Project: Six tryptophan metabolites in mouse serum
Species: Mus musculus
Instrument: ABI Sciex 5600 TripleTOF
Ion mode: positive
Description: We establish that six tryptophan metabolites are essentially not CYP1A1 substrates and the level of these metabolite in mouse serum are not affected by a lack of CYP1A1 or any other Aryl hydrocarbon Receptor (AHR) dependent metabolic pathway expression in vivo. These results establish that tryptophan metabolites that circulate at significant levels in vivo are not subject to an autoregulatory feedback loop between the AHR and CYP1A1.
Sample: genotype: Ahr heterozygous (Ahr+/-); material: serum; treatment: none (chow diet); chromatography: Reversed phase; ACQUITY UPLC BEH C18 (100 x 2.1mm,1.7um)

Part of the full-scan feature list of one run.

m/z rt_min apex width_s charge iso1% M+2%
403.2318 12.30 8.4e4 8 1 28 -
385.2214 12.30 1.6e4 13 - - -
420.2581 12.30 7.9e3 10 1 18 -
456.1437 12.30 5.1e3 16 - - -
459.1515 12.30 4.3e3 13 - - -
257.1746 12.30 3.9e3 10 - - -
253.1426 12.30 2.7e3 10 - - -
448.2900 12.30 2.5e3 10 - - -
373.2735 12.35 2.0e5 10 1 24 -
355.2629 12.35 1.5e5 10 - - -
431.2761 12.35 4.7e4 10 - - -
391.2838 12.35 2.0e4 10 - - -
426.3211 12.35 1.9e4 10 - - -
503.2302 12.35 3.0e3 8 - - -
397.1829 12.35 2.8e3 28 - - -
836.6113 12.35 2.3e3 10 - - -
325.1985 12.43 3.9e4 8 1 17 -
285.2065 12.43 1.6e4 8 - - -
357.2783 12.43 1.5e4 8 - - -
481.2411 12.43 1.0e4 10 - - -
303.2168 12.48 8.5e3 13 - - -
536.3335 12.48 6.0e3 10 1 35 -
558.3169 12.48 3.2e3 13 - - -
409.1620 12.48 2.3e3 8 - - -
616.1742 12.52 7.8e3 8 1 43 -
469.2398 12.52 7.1e3 10 1 31 8
429.2486 12.52 3.1e3 21 1 29 -
464.2815 12.56 4.1e3 21 - - -
417.2474 12.61 4.5e4 8 1 20 -
397.2183 12.61 9.1e3 8 1 19 -
439.2293 12.65 1.0e5 8 - - -
440.2345 12.65 8.7e4 8 - - -
399.2372 12.65 1.8e4 8 - - -
229.1435 12.65 5.1e3 10 - - -
367.2087 12.69 9.8e3 13 1 23 -
411.2349 12.69 4.8e3 8 - - -
345.2263 12.69 4.0e3 8 - - -
370.2944 12.74 9.0e3 10 1 23 -
524.2769 12.74 5.4e3 13 - - -
311.1826 12.74 3.5e3 13 - - -
560.3333 12.78 2.0e4 10 1 32 -
584.3330 12.78 1.8e4 8 1 34 -
582.3145 12.78 8.6e3 10 1 35 -
606.3146 12.78 7.7e3 8 1 34 -
542.3228 12.78 4.7e3 13 1 29 -
566.3206 12.78 2.3e3 13 - - -
383.2405 12.82 3.0e3 16 - - -
379.2454 12.86 2.5e3 8 - - -
431.2638 12.91 1.0e5 8 1 25 -
339.2143 12.91 9.4e3 16 1 20 -
299.2218 12.91 5.3e3 13 - - -
586.3501 12.91 4.7e3 10 - - -
317.2319 12.91 3.8e3 10 - - -
396.3105 12.91 3.0e3 8 - - -
482.2928 12.91 2.2e3 23 - - -
500.3028 12.95 6.0e3 16 1 33 -
425.2501 13.04 2.9e3 8 - - -
295.1889 13.04 2.1e3 10 - - -
415.2112 13.08 1.2e5 10 1 35 4
437.1929 13.08 7.8e4 10 1 29 4
460.2686 13.08 3.8e4 10 1 35 -
195.1015 13.12 3.4e3 21 - - -
167.0699 13.12 2.5e3 10 - - -
475.2888 13.12 2.2e3 16 - - -
502.2924 13.12 2.1e3 36 - - -
588.3630 13.12 2.0e3 13 - - -
490.3357 13.17 1.8e4 16 - - -
492.3076 13.25 2.7e3 10 - - -
257.1746 13.30 2.2e4 10 - - -
353.2295 13.30 1.3e4 10 - - -
313.2372 13.30 8.2e3 10 - - -
826.5564 13.30 2.4e3 13 - - -
412.7768 13.30 2.3e3 60 - - -
496.3361 13.34 2.0e3 21 - - -
357.2783 13.38 3.2e4 10 - - -
808.0358 13.38 3.5e3 23 - - -
415.2816 13.38 2.0e3 13 - - -
481.2749 13.43 2.2e4 13 - - -
459.2940 13.43 2.0e4 13 - - -
835.5970 13.43 2.7e3 44 - - -
827.0621 13.43 2.1e3 31 1 79 -
542.3230 13.47 5.1e5 8 1 38 6
468.3076 13.47 5.2e4 8 1 25 -
564.3044 13.47 4.7e4 8 1 27 -
500.2763 13.47 3.8e4 10 1 29 -
692.4221 13.47 3.1e3 10 - - -
422.2644 13.51 2.9e3 36 2 66 -
518.3225 13.56 7.4e4 13 1 27 -
382.2701 13.56 3.1e4 8 1 19 -
540.3043 13.56 1.1e4 10 1 23 -
814.6167 13.56 4.3e3 47 - - -
801.6133 13.56 3.1e3 31 1 37 -
709.4651 13.56 2.0e3 10 - - -
810.5980 13.60 2.4e5 49 1 53 -
808.5800 13.60 5.4e4 52 1 47 -
512.3330 13.60 4.1e4 8 - - -
832.5792 13.60 2.5e4 52 1 52 -
826.5575 13.60 3.2e3 13 - - -
838.6237 13.60 3.0e3 75 1 37 -
505.3156 13.60 2.3e3 10 - - -
423.2668 13.60 2.3e3 23 - - -
337.1672 13.60 2.3e3 39 - - -
809.0867 13.60 2.3e3 13 1 63 -
819.8635 13.60 2.2e3 23 - - -
494.3229 13.64 3.5e5 8 1 28 5
516.3043 13.64 3.3e4 13 1 33 -
784.1025 13.64 3.9e3 41 - - -
790.6072 13.64 3.4e3 18 - - -
367.2458 13.64 2.9e3 10 - - -
795.7434 13.64 2.8e3 18 - - -
818.8534 13.64 2.2e3 39 - - -
810.0823 13.64 2.0e3 23 - - -
787.6014 13.69 5.9e5 39 - - -
800.6127 13.69 5.2e3 44 - - -
894.9916 13.69 2.5e3 70 - - -
598.3982 13.69 2.1e3 18 - - -
824.6142 13.73 3.1e3 26 - - -
796.6174 13.73 3.0e3 83 1 37 -
799.6666 13.73 2.6e3 47 - - -
754.5714 13.73 1.9e3 65 - - -
568.3377 13.81 1.7e6 10 1 38 -
526.2916 13.81 1.6e5 10 1 32 7
590.3204 13.81 9.9e4 8 1 35 6
312.6336 13.81 1.0e4 8 - - -
639.3469 13.81 8.7e3 8 - - -
576.2667 13.81 5.4e3 16 - - -
705.4292 13.81 3.3e3 10 - - -
544.3387 13.86 7.4e5 8 1 38 6
502.2917 13.86 1.2e5 10 - - -
566.3201 13.86 5.5e4 10 1 36 -
483.3264 13.86 1.6e4 13 - - -
504.2990 13.86 1.2e4 10 - - -
551.1068 13.86 5.0e3 13 - - -
572.2949 13.86 4.5e3 16 - - -
560.3002 13.86 4.0e3 13 - - -
693.4281 13.86 3.1e3 21 - - -
520.3383 13.90 2.7e6 8 1 42 8
478.2912 13.90 3.6e4 13 1 26 -
288.6351 13.90 8.0e3 18 2 32 -
502.3277 13.90 7.0e3 13 1 44 -
526.9579 13.90 6.4e3 18 - - -
542.3207 13.94 9.5e4 8 1 33 -
548.2997 13.94 1.8e4 8 2 56 -
588.3733 13.94 9.4e3 10 - - -
589.4373 13.94 5.9e3 16 - - -
289.6315 13.94 3.8e3 16 - - -
774.5911 13.99 3.7e3 26 - - -
827.5596 13.99 3.5e3 21 - - -
896.0574 13.99 2.8e3 10 - - -
570.3535 14.03 8.3e4 8 1 35 -
592.3339 14.03 8.6e3 8 - - -
786.6772 14.03 6.1e3 16 - - -
837.6145 14.03 5.9e3 28 - - -
583.3904 14.03 2.3e3 10 - - -
433.7616 14.03 2.1e3 16 2 74 -
821.0798 14.03 1.9e3 16 - - -
508.3380 14.07 4.8e4 13 1 26 -
818.8533 14.07 1.9e3 21 - - -
496.3385 14.12 1.2e6 10 1 27 -
518.3204 14.12 9.6e4 13 1 27 -
327.2316 14.12 1.5e4 8 - - -
669.9301 14.12 4.5e3 26 1 58 -
825.5607 14.12 2.4e3 18 - - -
699.9653 14.12 2.0e3 13 - - -
836.6120 14.16 1.2e4 21 - - -
870.8211 14.16 4.5e3 26 - - -
660.3036 14.16 3.9e3 26 - - -
480.3420 14.16 3.7e3 18 - - -
826.5557 14.16 3.4e3 16 - - -
655.9409 14.16 3.0e3 18 - - -
848.6192 14.16 2.8e3 21 - - -
896.0441 14.16 2.2e3 13 - - -
538.8622 14.16 1.9e3 13 2 104 -
786.5985 14.20 6.1e5 23 - - -
808.5798 14.20 6.3e4 21 1 42 -
343.2236 14.20 2.7e4 8 - - -
832.5795 14.20 2.1e4 21 1 61 -
800.6145 14.20 5.8e3 23 - - -
680.4313 14.20 3.1e3 13 - - -
546.3544 14.25 6.5e5 10 1 38 7
787.6016 14.25 5.9e5 23 - - -
303.2314 14.25 8.5e4 8 - - -
568.3361 14.25 7.4e4 10 1 30 -
504.3072 14.25 8.3e3 13 1 43 -
889.6964 14.25 3.8e3 21 - - -
454.2924 14.29 5.3e4 8 1 25 -
785.6532 14.29 6.9e3 21 - - -
773.6278 14.29 2.8e3 21 - - -
496.3387 14.33 2.9e6 8 1 39 6
991.6688 14.33 2.1e6 8 1 61 67
478.3292 14.33 1.2e4 16 - - -
562.8342 14.33 9.1e3 8 - - -
522.3546 14.38 1.2e5 8 - - -
518.3209 14.38 9.6e4 13 1 30 -
502.8058 14.38 9.1e3 8 - - -
669.4296 14.38 5.8e3 34 1 34 -
276.6336 14.38 3.6e3 26 2 37 -
297.1476 14.38 3.3e3 21 - - -
267.6457 14.38 2.3e3 13 - - -
507.3643 14.42 3.2e3 41 - - -
